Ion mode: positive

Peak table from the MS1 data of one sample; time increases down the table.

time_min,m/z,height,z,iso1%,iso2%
16.40,678.631,5.5e1,-,-,-
16.40,536.476,5.1e1,-,-,-
16.40,588.501,4.6e1,-,-,-
16.40,184.982,3.7e1,-,-,-
16.40,611.577,3.0e1,-,-,-
16.40,643.525,2.8e1,-,-,-
16.40,673.576,2.4e1,-,-,-
16.40,111.523,1.5e1,-,-,-
16.40,112.520,9.5e0,-,-,-
16.41,692.639,4.1e1,-,-,-
16.41,619.554,3.8e1,-,-,-
16.41,645.553,3.3e1,-,-,-
16.41,575.491,2.2e1,-,-,-
16.41,556.544,2.1e1,-,-,-
16.41,147.936,9.1e0,-,-,-
16.41,674.595,5.1e1,-,-,-
16.41,617.525,4.2e1,-,-,-
16.41,707.660,2.9e1,-,-,-
16.41,182.191,2.4e1,-,-,-
16.42,600.506,3.4e1,-,-,-
16.42,586.497,2.6e1,-,-,-
16.42,217.106,2.4e1,-,-,-
16.42,186.148,1.9e1,-,-,-
16.42,547.443,1.8e1,-,-,-
16.42,715.613,1.4e1,-,-,-
16.43,607.542,4.9e1,-,-,-
16.43,609.565,4.5e1,-,-,-
16.43,666.634,3.8e1,-,-,-
16.43,937.505,3.3e1,-,-,-
16.43,700.625,3.1e1,-,-,-
16.43,573.465,2.2e1,-,-,-
16.43,525.484,2.0e1,-,-,-
16.43,791.455,1.6e1,-,-,-
16.43,543.412,1.3e1,-,-,-
16.43,149.027,7.1e0,-,-,-
16.44,621.563,4.9e1,-,-,-
16.44,630.554,4.3e1,-,-,-
16.44,647.559,3.4e1,-,-,-
16.44,570.549,2.6e1,-,-,-
16.44,640.527,2.5e1,-,-,-
16.44,705.638,1.7e1,-,-,-
16.44,701.591,1.6e1,-,-,-
16.45,265.952,4.4e1,-,-,-
16.45,512.477,2.7e1,-,-,-
16.45,523.466,2.2e1,-,-,-
16.45,136.019,1.5e1,-,-,-
16.46,602.528,3.7e1,-,-,-
16.46,633.560,3.6e1,-,-,-
16.46,651.602,3.0e1,-,-,-
16.46,522.468,2.8e1,-,-,-
16.46,102.132,2.4e1,-,-,-
16.46,140.999,1.6e1,-,-,-
16.46,124.093,1.2e1,-,-,-
16.46,301.149,1.2e1,-,-,-
16.46,632.556,5.3e1,-,-,-
16.46,614.514,3.8e1,-,-,-
16.46,273.159,3.7e1,-,-,-
16.46,649.584,3.4e1,-,-,-
16.46,710.611,2.4e1,-,-,-
16.47,554.529,5.2e1,-,-,-
16.47,511.460,2.1e1,-,-,-
16.47,383.256,2.1e1,-,-,-
16.47,102.097,1.4e1,-,-,-
16.48,630.546,4.4e1,-,-,-
16.48,548.468,3.8e1,-,-,-
16.48,598.570,2.7e1,-,-,-
16.48,539.496,2.6e1,-,-,-
16.48,611.585,2.2e1,-,-,-
16.48,217.098,1.9e1,-,-,-
16.48,559.461,1.3e1,-,-,-
16.48,789.554,8.1e0,-,-,-
16.49,568.528,5.2e1,-,-,-
16.49,676.617,4.4e1,-,-,-
16.49,413.240,3.7e1,-,-,-
16.49,577.513,3.3e1,-,-,-
16.49,229.133,2.8e1,-,-,-
16.49,143.964,2.0e1,-,-,-
16.49,171.154,1.6e1,-,-,-
16.50,537.472,2.3e1,-,-,-
16.50,442.280,1.3e1,-,-,-
16.51,624.587,5.2e1,-,-,-
16.51,637.602,4.2e1,-,-,-
16.51,672.588,3.5e1,-,-,-
16.51,938.493,2.2e1,-,-,-
16.51,124.089,1.2e1,-,-,-
16.52,550.499,4.3e1,-,-,-
16.52,688.612,4.1e1,-,-,-
16.52,658.573,4.0e1,-,-,-
16.52,690.621,3.9e1,-,-,-
16.52,546.456,3.1e1,-,-,-
16.52,700.611,2.9e1,-,-,-
16.52,749.486,2.2e1,-,-,-
16.52,525.464,2.1e1,-,-,-
16.52,652.617,3.8e1,-,-,-
16.52,413.230,3.4e1,-,-,-
16.52,643.544,3.1e1,-,-,-
16.52,615.518,2.9e1,-,-,-
16.52,304.956,2.5e1,-,-,-
16.52,558.463,2.0e1,-,-,-
16.52,1200.655,1.8e1,-,-,-
